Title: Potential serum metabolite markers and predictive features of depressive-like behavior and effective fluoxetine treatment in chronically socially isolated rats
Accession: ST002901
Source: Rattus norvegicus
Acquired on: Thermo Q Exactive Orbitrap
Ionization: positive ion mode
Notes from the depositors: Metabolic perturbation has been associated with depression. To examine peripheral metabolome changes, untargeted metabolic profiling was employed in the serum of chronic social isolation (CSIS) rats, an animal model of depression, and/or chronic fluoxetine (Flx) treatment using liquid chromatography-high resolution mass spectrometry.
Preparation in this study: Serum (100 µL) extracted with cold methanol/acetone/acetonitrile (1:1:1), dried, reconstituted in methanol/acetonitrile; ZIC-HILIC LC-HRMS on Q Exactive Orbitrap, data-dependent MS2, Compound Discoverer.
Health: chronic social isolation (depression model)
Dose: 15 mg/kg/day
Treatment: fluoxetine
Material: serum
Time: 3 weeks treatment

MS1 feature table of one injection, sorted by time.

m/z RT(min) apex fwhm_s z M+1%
81.045 5.66 5.6e6 17 - -
100.076 5.66 2.5e6 37 - -
95.060 5.66 2.4e6 47 - -
242.011 5.66 2.3e6 17 1 9
448.341 5.66 1.5e6 14 1 30
426.357 5.83 1.3e7 17 1 27
328.138 5.83 7.3e6 20 1 17
428.373 5.83 2.6e6 17 1 28
400.341 5.88 1.5e7 17 1 26
424.341 5.88 8.5e6 14 1 26
83.060 5.94 8.4e7 24 - -
398.326 5.94 3.1e6 17 1 24
100.075 5.94 2.6e6 13 - -
253.100 6.00 5.3e7 17 1 12
81.045 6.00 6.2e6 37 - -
61.040 6.00 2.5e6 10 - -
95.060 6.00 2.5e6 17 - -
370.294 6.00 2.3e6 17 1 22
372.310 6.05 4.8e6 13 1 22
219.097 6.05 1.8e6 17 1 10
190.050 6.05 1.5e6 17 1 9
294.154 6.11 2.9e7 17 1 14
301.171 6.11 1.9e6 17 1 6
219.174 6.11 1.7e6 13 1 15
83.060 6.16 8.6e7 10 - -
344.279 6.22 2.0e6 13 1 20
252.078 6.27 9.7e6 13 1 14
132.102 6.33 1.8e6 37 - -
83.060 6.44 1.1e8 27 - -
209.073 6.44 2.9e6 13 - -
226.099 6.44 2.3e6 17 1 11
314.232 6.44 1.7e6 17 1 16
254.094 6.50 1.2e7 23 1 13
533.325 6.50 4.6e6 13 1 29
100.076 6.50 3.6e6 33 - -
480.277 6.50 2.2e6 13 1 28
238.062 6.55 2.8e6 13 1 13
195.057 6.61 3.1e6 16 1 12
177.046 6.61 1.8e6 16 1 11
104.107 6.61 1.6e6 36 - -
240.078 6.66 3.3e7 16 1 13
132.102 6.66 5.2e6 16 1 6
61.040 6.66 3.4e6 70 - -
288.216 6.66 2.8e6 13 1 17
83.060 6.71 1.2e8 23 1 5
156.138 6.71 3.7e6 10 1 10
74.060 6.71 3.5e6 23 1 4
300.289 6.71 2.1e6 10 - -
144.982 6.71 1.5e6 74 - -
280.139 6.94 9.2e6 14 1 12
627.533 6.94 1.7e6 17 1 47
533.325 6.94 1.7e6 14 1 30
260.185 7.00 4.2e6 14 1 15
768.552 7.00 2.9e6 14 1 47
100.076 7.11 6.1e6 37 - -
744.552 7.11 4.3e6 14 1 47
61.040 7.11 4.0e6 73 - -
716.521 7.11 2.8e6 10 1 42
132.102 7.11 2.5e6 21 - -
83.060 7.22 1.6e8 31 - -
246.170 7.22 3.3e7 13 1 13
81.045 7.28 5.4e6 40 - -
312.110 7.28 3.8e6 13 1 11
60.045 7.28 2.1e6 113 - -
266.138 7.28 1.6e6 10 - -
267.115 7.28 1.5e6 13 1 14
100.075 7.33 6.4e6 23 - -
280.154 7.33 4.5e6 10 1 16
174.123 7.33 2.0e6 13 1 7
244.154 7.33 1.7e6 13 1 12
81.045 7.39 4.7e6 10 - -
232.154 7.50 1.3e8 13 1 12
356.242 7.55 2.1e6 13 - -
81.045 7.61 5.9e6 16 - -
319.165 7.61 5.1e6 13 1 17
102.091 7.61 3.0e6 13 1 4
112.050 7.61 2.6e6 13 1 5
104.107 7.61 2.0e6 53 - -
83.060 7.66 1.5e8 29 - -
158.154 7.66 3.8e7 10 1 10
100.076 7.66 6.6e6 36 1 5
86.096 7.66 5.2e6 13 1 6
132.102 7.66 4.7e6 39 - -
173.092 7.66 2.1e6 26 1 7
202.107 7.71 2.5e6 13 - -
204.086 7.71 1.5e6 13 - -
226.082 7.82 2.9e6 13 - -
176.074 7.82 1.9e6 13 - -
130.122 7.82 1.5e6 13 - -
438.297 7.88 4.5e6 10 - -
466.328 7.88 3.6e6 10 1 26
95.060 7.88 2.7e6 100 - -
144.982 7.88 1.5e6 27 - -
218.138 7.94 3.2e8 17 1 11
83.060 7.94 1.6e8 13 1 5
61.040 7.94 2.4e6 20 - -
338.086 7.94 1.8e6 13 1 15
526.292 7.94 1.5e6 13 1 30
85.028 7.94 1.5e6 10 - -
160.133 7.99 3.6e7 17 1 8
482.323 7.99 2.1e7 13 1 24
502.292 7.99 1.0e7 10 1 25
83.060 8.05 1.6e8 13 1 5
478.292 8.05 1.9e7 13 1 24
454.292 8.05 1.8e7 13 1 22
207.113 8.05 1.3e7 10 - -
480.308 8.05 6.0e6 10 1 26
202.180 8.16 5.0e7 10 1 12
173.128 8.16 3.9e7 10 - -
167.093 8.16 7.6e6 10 - -
81.045 8.16 6.8e6 27 - -
132.102 8.16 6.1e6 23 - -
834.599 8.21 2.2e7 10 1 52
830.568 8.21 1.2e7 10 1 53
832.582 8.21 7.3e6 14 - -
810.600 8.27 1.5e8 14 1 51
782.569 8.27 7.6e7 10 1 49
808.583 8.27 3.8e7 14 1 47
806.568 8.27 3.1e7 10 1 52
796.583 8.27 6.9e6 14 1 51
794.604 8.27 2.1e6 14 1 50
824.614 8.27 1.6e6 10 1 48
784.582 8.33 5.3e7 14 1 45
166.085 8.33 5.0e6 24 - -
826.593 8.33 4.9e6 14 1 52
768.588 8.33 2.7e6 14 1 42
95.060 8.33 2.0e6 24 - -
824.577 8.33 2.0e6 17 1 46
822.562 8.33 1.8e6 10 1 54
800.614 8.33 1.5e6 10 - -
758.568 8.39 1.5e8 13 1 47
786.599 8.39 9.3e7 10 1 47
772.583 8.39 4.9e6 13 1 46
798.562 8.39 4.3e6 17 1 45
744.552 8.39 2.7e6 10 1 45
756.552 8.39 2.6e6 13 - -
120.081 8.44 3.0e8 13 1 9
176.113 8.44 6.0e7 13 - -
76.076 8.44 1.3e7 17 1 3
734.567 8.44 9.9e6 13 1 40
151.144 8.44 5.2e6 13 - -
175.110 8.44 4.6e6 13 - -
802.593 8.44 4.3e6 10 1 43
732.552 8.44 2.8e6 13 1 43
800.576 8.44 2.4e6 13 1 43
131.049 8.44 2.1e6 13 - -
152.107 8.44 1.9e6 20 - -
861.667 8.44 1.8e6 13 - -
119.068 8.44 1.5e6 13 - -
105.110 8.50 2.7e7 13 1 2
774.562 8.50 8.9e6 13 1 46
104.110 8.50 3.3e6 13 - -
104.103 8.50 3.2e6 13 - -
104.110 8.50 2.6e6 16 - -
60.081 8.50 2.2e6 13 - -
746.603 8.50 1.5e6 13 1 47
204.123 8.55 3.3e8 20 1 10
95.060 8.55 2.4e6 16 - -
814.557 8.55 1.8e6 13 1 47
858.582 8.55 1.5e6 16 1 58
132.102 8.60 6.7e8 10 1 0
139.119 8.60 4.8e7 10 - -
133.105 8.60 4.4e7 10 1 3
159.112 8.60 8.2e6 13 - -
87.100 8.60 5.9e6 10 1 1
100.075 8.60 2.7e6 27 - -
830.551 8.60 2.1e6 13 1 43
138.115 8.60 1.7e6 10 - -
114.066 8.66 3.7e8 10 1 4
115.063 8.66 4.0e6 10 - -
132.097 8.66 3.5e6 10 - -
132.106 8.66 3.1e6 10 - -
341.156 8.71 6.0e7 13 - -
238.099 8.71 8.2e6 63 1 12
112.050 8.77 3.0e8 10 1 5
228.097 8.77 6.2e7 10 1 10
113.047 8.77 3.8e6 10 - -
807.634 8.77 2.0e6 13 - -
813.682 8.82 2.6e7 13 1 51
811.666 8.82 1.2e7 13 1 52
92.110 8.82 8.6e6 10 - -
148.096 8.82 1.9e6 13 - -
809.650 8.82 1.9e6 13 1 46
799.667 8.82 1.8e6 13 1 56
83.060 8.88 1.4e8 26 - -
86.096 8.88 4.8e7 13 - -
785.651 8.88 4.1e6 13 1 48
787.666 8.88 3.5e6 17 1 52
147.121 8.88 2.8e6 13 1 5
801.682 8.88 2.6e6 17 1 53
729.589 8.88 2.0e6 10 - -
703.574 8.94 6.6e7 13 1 41
126.066 8.94 2.4e7 10 - -
258.108 8.94 1.6e7 10 1 9
701.557 8.94 7.7e6 13 - -
123.055 8.94 3.6e6 10 - -
731.604 8.94 3.1e6 13 1 46
95.060 8.94 2.5e6 33 - -
203.139 8.94 2.4e6 13 - -
188.070 8.99 4.0e8 10 1 12
